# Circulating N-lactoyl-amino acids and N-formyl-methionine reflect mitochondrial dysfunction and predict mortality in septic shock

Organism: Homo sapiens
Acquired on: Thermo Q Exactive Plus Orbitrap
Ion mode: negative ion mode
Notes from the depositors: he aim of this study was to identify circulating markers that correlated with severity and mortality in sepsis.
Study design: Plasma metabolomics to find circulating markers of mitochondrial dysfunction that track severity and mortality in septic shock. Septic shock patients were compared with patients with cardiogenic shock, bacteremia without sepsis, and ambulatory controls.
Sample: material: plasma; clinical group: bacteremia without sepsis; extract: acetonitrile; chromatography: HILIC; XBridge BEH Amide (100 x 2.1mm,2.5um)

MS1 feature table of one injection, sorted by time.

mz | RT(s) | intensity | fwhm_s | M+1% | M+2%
273.044 | 151 | 2.3e5 | 20 | - | -
263.044 | 151 | 1.6e5 | 10 | - | -
534.251 | 151 | 1.1e5 | 18 | - | -
265.041 | 151 | 5.9e4 | 6 | - | -
161.969 | 151 | 3.7e4 | 16 | - | -
182.989 | 151 | 3.6e4 | 10 | - | -
165.042 | 152 | 6.9e5 | 10 | 7 | -
176.984 | 152 | 1.6e5 | 10 | - | -
256.629 | 152 | 1.4e5 | 10 | 29 | -
258.044 | 152 | 1.3e5 | 11 | - | -
452.279 | 152 | 9.3e4 | 20 | - | -
204.971 | 152 | 8.5e4 | 11 | - | -
85.066 | 152 | 8.1e4 | 21 | - | -
175.098 | 152 | 7.1e4 | 23 | - | -
123.009 | 152 | 6.9e4 | 16 | - | -
134.973 | 152 | 6.3e4 | 12 | - | -
162.056 | 152 | 6.1e4 | 20 | - | -
166.051 | 152 | 5.1e4 | 24 | - | -
617.205 | 152 | 4.8e4 | 14 | - | -
622.210 | 152 | 4.8e4 | 12 | - | -
467.211 | 152 | 4.6e4 | 9 | - | -
484.284 | 152 | 4.3e4 | 5 | - | -
112.999 | 152 | 4.0e4 | 40 | - | -
156.001 | 152 | 3.8e4 | 87 | - | -
143.083 | 152 | 3.6e4 | 9 | - | -
175.985 | 152 | 3.5e4 | 10 | - | -
155.002 | 154 | 7.7e5 | 87 | - | -
119.017 | 154 | 5.3e5 | 14 | - | -
208.098 | 154 | 4.8e5 | 11 | 15 | -
145.051 | 154 | 3.6e5 | 10 | - | -
469.227 | 154 | 3.2e5 | 10 | 27 | -
657.332 | 154 | 3.1e5 | 10 | 33 | -
238.078 | 154 | 2.8e5 | 12 | 32 | -
510.253 | 154 | 2.8e5 | 11 | 46 | -
76.970 | 154 | 2.6e5 | 11 | - | -
253.615 | 154 | 2.4e5 | 10 | 22 | -
246.075 | 154 | 2.3e5 | 11 | 31 | -
99.007 | 154 | 2.0e5 | 18 | - | -
196.994 | 154 | 1.8e5 | 10 | - | -
280.622 | 154 | 1.7e5 | 9 | - | -
341.170 | 154 | 1.6e5 | 9 | 43 | -
212.065 | 154 | 1.6e5 | 12 | - | -
261.631 | 154 | 1.4e5 | 37 | - | -
227.067 | 154 | 1.3e5 | 9 | - | -
427.180 | 154 | 1.3e5 | 10 | - | -
181.087 | 154 | 1.3e5 | 11 | - | -
315.624 | 154 | 1.1e5 | 11 | - | -
95.980 | 154 | 1.1e5 | 11 | - | -
103.015 | 154 | 1.1e5 | 9 | - | -
88.004 | 154 | 1.0e5 | 14 | - | -
173.957 | 154 | 1.0e5 | 10 | - | -
195.066 | 154 | 1.0e5 | 10 | - | -
181.010 | 154 | 9.5e4 | 12 | - | -
241.615 | 154 | 8.9e4 | 10 | - | -
254.961 | 154 | 8.9e4 | 9 | - | -
450.138 | 154 | 8.3e4 | 10 | - | -
166.984 | 154 | 8.1e4 | 17 | - | -
203.129 | 154 | 8.0e4 | 19 | - | -
363.165 | 154 | 8.0e4 | 10 | - | -
106.059 | 154 | 7.8e4 | 10 | - | -
326.146 | 154 | 7.0e4 | 10 | - | -
348.178 | 154 | 6.6e4 | 9 | - | -
184.000 | 154 | 6.3e4 | 14 | - | -
344.634 | 154 | 6.1e4 | 12 | - | -
325.185 | 154 | 6.1e4 | 6 | - | -
280.116 | 154 | 5.9e4 | 10 | - | -
275.629 | 154 | 5.7e4 | 11 | - | -
299.611 | 154 | 5.6e4 | 7 | - | -
96.978 | 154 | 5.5e4 | 16 | - | -
477.249 | 154 | 5.4e4 | 12 | - | -
269.629 | 154 | 4.9e4 | 6 | - | -
729.279 | 154 | 4.7e4 | 10 | - | -
485.240 | 154 | 4.4e4 | 27 | - | -
234.110 | 154 | 4.3e4 | 11 | - | -
246.982 | 154 | 4.2e4 | 7 | - | -
276.636 | 154 | 4.1e4 | 6 | - | -
229.145 | 154 | 3.2e4 | 24 | - | -
600.229 | 155 | 7.6e5 | 16 | 32 | 10
471.242 | 155 | 7.0e5 | 12 | 29 | -
213.086 | 155 | 5.8e5 | 7 | 28 | -
344.157 | 155 | 5.6e5 | 10 | 41 | -
296.617 | 155 | 5.2e5 | 9 | 26 | -
389.091 | 155 | 4.4e5 | 12 | 20 | -
285.207 | 155 | 4.3e5 | 15 | 23 | -
349.167 | 155 | 4.1e5 | 11 | 39 | -
336.160 | 155 | 3.6e5 | 10 | 34 | -
263.078 | 155 | 3.3e5 | 12 | 33 | -
218.031 | 155 | 3.2e5 | 16 | - | -
342.141 | 155 | 3.2e5 | 10 | 36 | -
202.109 | 155 | 3.0e5 | 15 | - | -
206.082 | 155 | 2.7e5 | 12 | 20 | -
209.046 | 155 | 2.7e5 | 12 | - | -
192.103 | 155 | 2.4e5 | 27 | - | -
315.042 | 155 | 2.2e5 | 25 | - | -
175.025 | 155 | 2.2e5 | 17 | - | -
262.621 | 155 | 1.7e5 | 10 | - | -
154.947 | 155 | 1.7e5 | 10 | - | -
274.016 | 155 | 1.6e5 | 10 | - | -
390.117 | 155 | 1.6e5 | 19 | 21 | -
473.692 | 155 | 1.4e5 | 10 | - | -
358.173 | 155 | 1.4e5 | 9 | 35 | -
304.043 | 155 | 1.3e5 | 9 | - | -
511.218 | 155 | 1.3e5 | 15 | - | -
260.623 | 155 | 1.1e5 | 10 | - | -
87.005 | 155 | 1.1e5 | 5 | - | -
72.156 | 155 | 1.1e5 | 10 | - | -
625.359 | 155 | 1.1e5 | 14 | 36 | -
316.633 | 155 | 1.0e5 | 9 | - | -
199.098 | 155 | 1.0e5 | 11 | - | -
179.038 | 155 | 1.0e5 | 53 | - | -
263.628 | 155 | 9.5e4 | 11 | - | -
287.087 | 155 | 9.5e4 | 9 | - | -
268.029 | 155 | 9.1e4 | 12 | - | -
296.045 | 155 | 8.5e4 | 11 | - | -
296.109 | 155 | 8.5e4 | 10 | - | -
174.955 | 155 | 8.4e4 | 10 | - | -
513.778 | 155 | 8.1e4 | 11 | - | -
351.165 | 155 | 7.9e4 | 5 | - | -
331.192 | 155 | 7.4e4 | 10 | - | -
200.986 | 155 | 7.3e4 | 12 | - | -
263.202 | 155 | 7.1e4 | 14 | - | -
229.081 | 155 | 7.1e4 | 11 | - | -
319.191 | 155 | 6.8e4 | 11 | - | -
254.073 | 155 | 6.0e4 | 12 | - | -
667.402 | 155 | 6.0e4 | 11 | - | -
228.092 | 155 | 5.9e4 | 7 | - | -
265.108 | 155 | 5.8e4 | 10 | - | -
330.114 | 155 | 5.7e4 | 9 | - | -
653.391 | 155 | 5.7e4 | 33 | - | -
655.406 | 155 | 5.6e4 | 17 | - | -
311.169 | 155 | 5.5e4 | 10 | - | -
337.168 | 155 | 5.4e4 | 9 | - | -
144.067 | 155 | 5.4e4 | 17 | - | -
269.140 | 155 | 5.1e4 | 9 | - | -
429.176 | 155 | 5.0e4 | 10 | - | -
623.108 | 155 | 4.8e4 | 10 | - | -
169.087 | 155 | 4.7e4 | 20 | - | -
399.166 | 155 | 4.6e4 | 15 | - | -
290.104 | 155 | 4.5e4 | 15 | - | -
527.268 | 155 | 4.5e4 | 11 | - | -
182.028 | 155 | 4.5e4 | 14 | - | -
307.191 | 155 | 4.2e4 | 7 | - | -
343.167 | 155 | 4.1e4 | 12 | - | -
508.238 | 155 | 4.1e4 | 11 | - | -
223.020 | 155 | 4.0e4 | 10 | - | -
187.061 | 155 | 4.0e4 | 15 | - | -
525.253 | 155 | 3.9e4 | 6 | - | -
141.056 | 155 | 3.8e4 | 21 | - | -
282.636 | 155 | 3.7e4 | 7 | - | -
646.308 | 155 | 3.7e4 | 10 | - | -
596.288 | 155 | 3.5e4 | 12 | - | -
465.322 | 155 | 3.4e4 | 10 | - | -
152.072 | 155 | 3.1e4 | 28 | - | -
185.082 | 155 | 2.9e4 | 16 | - | -
295.112 | 156 | 7.5e5 | 10 | 25 | -
232.029 | 156 | 6.1e5 | 11 | 10 | -
113.024 | 156 | 6.0e5 | 15 | 5 | -
311.050 | 156 | 4.2e5 | 9 | 33 | -
179.071 | 156 | 2.3e5 | 10 | - | -
224.062 | 156 | 2.0e5 | 10 | 31 | -
192.067 | 156 | 1.9e5 | 15 | - | -
293.176 | 156 | 1.9e5 | 21 | 20 | -
343.149 | 156 | 1.6e5 | 11 | 46 | -
616.202 | 156 | 1.5e5 | 15 | - | -
283.192 | 156 | 1.4e5 | 20 | - | -
117.929 | 156 | 1.4e5 | 20 | - | -
112.004 | 156 | 1.4e5 | 11 | - | -
327.154 | 156 | 1.2e5 | 9 | - | -
287.105 | 156 | 1.1e5 | 11 | - | -
173.082 | 156 | 1.1e5 | 12 | - | -
446.291 | 156 | 1.1e5 | 14 | - | -
331.176 | 156 | 1.1e5 | 11 | - | -
350.139 | 156 | 9.5e4 | 11 | - | -
232.979 | 156 | 9.3e4 | 7 | - | -
286.604 | 156 | 8.4e4 | 11 | - | -
79.957 | 156 | 7.7e4 | 12 | - | -
158.950 | 156 | 7.5e4 | 10 | - | -
275.612 | 156 | 7.4e4 | 10 | - | -
97.030 | 156 | 6.8e4 | 18 | - | -
289.135 | 156 | 6.8e4 | 6 | - | -
271.128 | 156 | 6.8e4 | 25 | - | -
445.227 | 156 | 6.4e4 | 14 | - | -
100.988 | 156 | 6.2e4 | 15 | - | -
335.152 | 156 | 5.9e4 | 10 | - | -
195.115 | 156 | 5.6e4 | 12 | - | -
253.108 | 156 | 5.6e4 | 10 | - | -
543.263 | 156 | 5.3e4 | 10 | - | -
164.978 | 156 | 5.0e4 | 11 | - | -
187.098 | 156 | 4.9e4 | 19 | - | -
172.098 | 156 | 4.5e4 | 15 | - | -
283.644 | 156 | 4.4e4 | 7 | - | -
214.094 | 156 | 4.2e4 | 19 | - | -
209.082 | 156 | 4.2e4 | 14 | - | -
536.266 | 156 | 4.1e4 | 25 | - | -
180.067 | 156 | 3.5e4 | 10 | - | -
118.927 | 156 | 3.3e4 | 27 | - | -
255.114 | 156 | 2.9e4 | 12 | - | -
356.175 | 157 | 7.2e5 | 10 | 47 | -
127.999 | 157 | 2.8e5 | 17 | - | -
279.614 | 157 | 1.7e5 | 10 | - | -
